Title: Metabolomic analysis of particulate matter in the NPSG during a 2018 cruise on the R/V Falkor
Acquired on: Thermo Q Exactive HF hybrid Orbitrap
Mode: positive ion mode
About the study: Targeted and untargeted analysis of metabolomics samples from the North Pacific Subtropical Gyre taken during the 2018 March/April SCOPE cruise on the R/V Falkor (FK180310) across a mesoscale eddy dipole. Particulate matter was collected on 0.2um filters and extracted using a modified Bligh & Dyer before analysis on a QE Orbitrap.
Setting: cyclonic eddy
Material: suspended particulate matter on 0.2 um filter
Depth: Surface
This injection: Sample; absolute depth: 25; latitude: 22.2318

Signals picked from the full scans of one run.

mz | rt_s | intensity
478.838 | 1216 | 8.5e4
564.831 | 1216 | 6.7e4
654.780 | 1217 | 1.8e5
188.948 | 1217 | 1.2e5
119.090 | 1217 | 8.8e4
445.353 | 1217 | 7.0e4
61.975 | 1217 | 6.7e4
391.866 | 1218 | 1.1e5
253.917 | 1218 | 1.0e5
142.967 | 1218 | 6.6e4
163.978 | 1219 | 1.7e5
667.785 | 1219 | 1.4e5
158.027 | 1219 | 1.2e5
373.895 | 1219 | 1.0e5
254.914 | 1220 | 1.3e5
542.317 | 1220 | 9.5e4
99.081 | 1220 | 4.8e4
90.526 | 1220 | 1.9e5
231.116 | 1220 | 1.4e5
458.827 | 1220 | 1.1e5
235.849 | 1220 | 8.2e4
233.991 | 1220 | 6.1e4
227.971 | 1221 | 1.7e5
237.110 | 1221 | 1.2e5
248.931 | 1221 | 1.1e5
646.308 | 1221 | 7.5e4
83.536 | 1222 | 1.5e5
522.836 | 1222 | 9.5e4
383.368 | 1222 | 8.6e4
677.311 | 1222 | 6.9e4
506.836 | 1223 | 1.4e5
269.136 | 1223 | 9.7e4
418.847 | 1224 | 1.9e5
128.877 | 1224 | 1.8e5
329.157 | 1224 | 1.1e5
271.115 | 1224 | 8.9e4
111.092 | 1224 | 8.3e4
334.186 | 1224 | 8.1e4
88.113 | 1224 | 6.7e4
129.031 | 1225 | 2.3e5
189.957 | 1225 | 1.2e5
802.819 | 1225 | 9.9e4
611.803 | 1225 | 9.6e4
744.745 | 1225 | 8.5e4
90.092 | 1225 | 8.1e4
760.749 | 1225 | 7.6e4
294.952 | 1226 | 2.8e5
229.950 | 1226 | 1.9e5
188.948 | 1226 | 1.1e5
155.107 | 1226 | 1.1e5
542.814 | 1226 | 1.0e5
538.808 | 1226 | 1.0e5
83.038 | 1227 | 1.4e5
792.294 | 1227 | 9.1e4
561.808 | 1228 | 1.8e5
478.340 | 1228 | 1.8e5
445.355 | 1228 | 1.3e5
349.881 | 1228 | 9.8e4
751.772 | 1228 | 8.9e4
866.759 | 1228 | 8.4e4
699.795 | 1229 | 1.5e5
348.878 | 1229 | 1.2e5
60.064 | 1229 | 9.7e4
837.731 | 1229 | 7.5e4
64.987 | 1229 | 1.1e5
145.985 | 1229 | 9.9e4
283.115 | 1229 | 9.7e4
782.737 | 1231 | 2.1e5
188.948 | 1231 | 1.1e5
780.838 | 1231 | 8.1e4
708.310 | 1232 | 1.1e5
550.812 | 1232 | 1.0e5
292.876 | 1233 | 2.1e5
615.798 | 1233 | 1.3e5
142.967 | 1233 | 1.1e5
514.835 | 1233 | 1.1e5
608.795 | 1233 | 1.1e5
544.829 | 1234 | 2.8e5
443.904 | 1234 | 1.3e5
124.076 | 1234 | 1.0e5
212.033 | 1234 | 9.9e4
254.932 | 1235 | 2.5e5
697.821 | 1235 | 1.7e5
275.940 | 1235 | 1.5e5
267.121 | 1235 | 1.2e5
866.720 | 1236 | 1.8e5
753.746 | 1236 | 1.4e5
253.105 | 1237 | 1.9e5
510.851 | 1237 | 1.2e5
112.076 | 1237 | 8.1e4
438.865 | 1237 | 2.8e5
426.850 | 1237 | 2.6e5
731.760 | 1237 | 1.4e5
329.157 | 1237 | 1.3e5
109.065 | 1237 | 1.3e5
129.063 | 1237 | 1.3e5
740.817 | 1237 | 1.1e5
773.754 | 1237 | 1.0e5
102.092 | 1237 | 9.3e4
454.843 | 1239 | 2.1e5
228.941 | 1239 | 1.3e5
743.749 | 1239 | 1.1e5
183.102 | 1239 | 1.1e5
374.891 | 1239 | 1.0e5
467.349 | 1239 | 1.0e5
488.833 | 1240 | 2.6e5
382.867 | 1240 | 2.2e5
866.758 | 1240 | 2.1e5
657.300 | 1240 | 1.2e5
181.123 | 1240 | 1.0e5
478.839 | 1241 | 1.3e5
360.923 | 1241 | 1.1e5
235.850 | 1241 | 9.9e4
267.121 | 1241 | 9.6e4
227.325 | 1242 | 2.2e5
104.009 | 1243 | 2.6e5
721.774 | 1243 | 1.5e5
604.816 | 1243 | 1.4e5
594.832 | 1243 | 1.4e5
571.348 | 1243 | 1.4e5
467.847 | 1243 | 1.4e5
550.813 | 1243 | 1.1e5
750.800 | 1243 | 1.1e5
98.072 | 1244 | 2.5e5
103.051 | 1244 | 1.7e5
165.071 | 1244 | 1.7e5
194.118 | 1244 | 1.6e5
124.076 | 1244 | 1.5e5
98.991 | 1244 | 1.3e5
91.543 | 1244 | 1.3e5
294.913 | 1244 | 1.2e5
236.071 | 1244 | 1.1e5
551.333 | 1244 | 1.1e5
69.045 | 1244 | 1.0e5
591.858 | 1245 | 1.6e5
83.038 | 1245 | 1.5e5
116.071 | 1245 | 9.1e4
84.964 | 1245 | 1.1e5
529.357 | 1245 | 8.5e4
646.310 | 1246 | 1.3e5
211.094 | 1246 | 1.2e5
475.874 | 1247 | 1.3e5
708.811 | 1247 | 1.2e5
139.076 | 1248 | 1.2e5
123.100 | 1248 | 1.2e5
165.012 | 1248 | 8.0e4
129.061 | 1249 | 1.7e5
671.835 | 1250 | 1.7e5
832.313 | 1250 | 1.5e5
876.775 | 1250 | 1.0e5
122.547 | 1251 | 1.5e5
359.894 | 1251 | 1.0e5
540.347 | 1252 | 1.6e5
790.823 | 1252 | 1.4e5
754.783 | 1252 | 8.2e4
505.839 | 1253 | 1.6e5
635.321 | 1253 | 1.5e5
209.942 | 1253 | 1.2e5
233.992 | 1253 | 9.6e4
586.786 | 1253 | 2.3e5
622.859 | 1253 | 2.0e5
589.824 | 1253 | 1.7e5
529.357 | 1253 | 1.7e5
799.779 | 1253 | 1.4e5
726.788 | 1253 | 1.4e5
227.971 | 1253 | 1.3e5
542.816 | 1253 | 1.3e5
600.814 | 1253 | 1.2e5
360.897 | 1253 | 1.1e5
128.845 | 1254 | 2.2e5
604.318 | 1254 | 1.7e5
719.303 | 1255 | 1.6e5
549.804 | 1256 | 1.8e5
715.799 | 1256 | 1.6e5
740.817 | 1256 | 1.4e5
797.807 | 1256 | 1.4e5
124.087 | 1256 | 1.3e5
620.824 | 1257 | 1.6e5
443.904 | 1257 | 1.4e5
713.825 | 1258 | 2.6e5
876.275 | 1258 | 2.2e5
129.062 | 1258 | 2.2e5
74.061 | 1258 | 1.9e5
888.740 | 1258 | 1.9e5
611.804 | 1258 | 1.7e5
841.769 | 1258 | 1.5e5
231.116 | 1258 | 1.4e5
360.923 | 1258 | 1.2e5
128.877 | 1259 | 1.7e5
268.014 | 1259 | 1.3e5
358.854 | 1259 | 1.1e5
646.811 | 1259 | 1.0e5
895.784 | 1260 | 2.0e5
252.890 | 1260 | 1.9e5
805.760 | 1260 | 1.7e5
629.844 | 1260 | 1.2e5
455.846 | 1260 | 2.6e5
129.030 | 1260 | 2.2e5
571.349 | 1260 | 2.0e5
761.294 | 1260 | 1.9e5
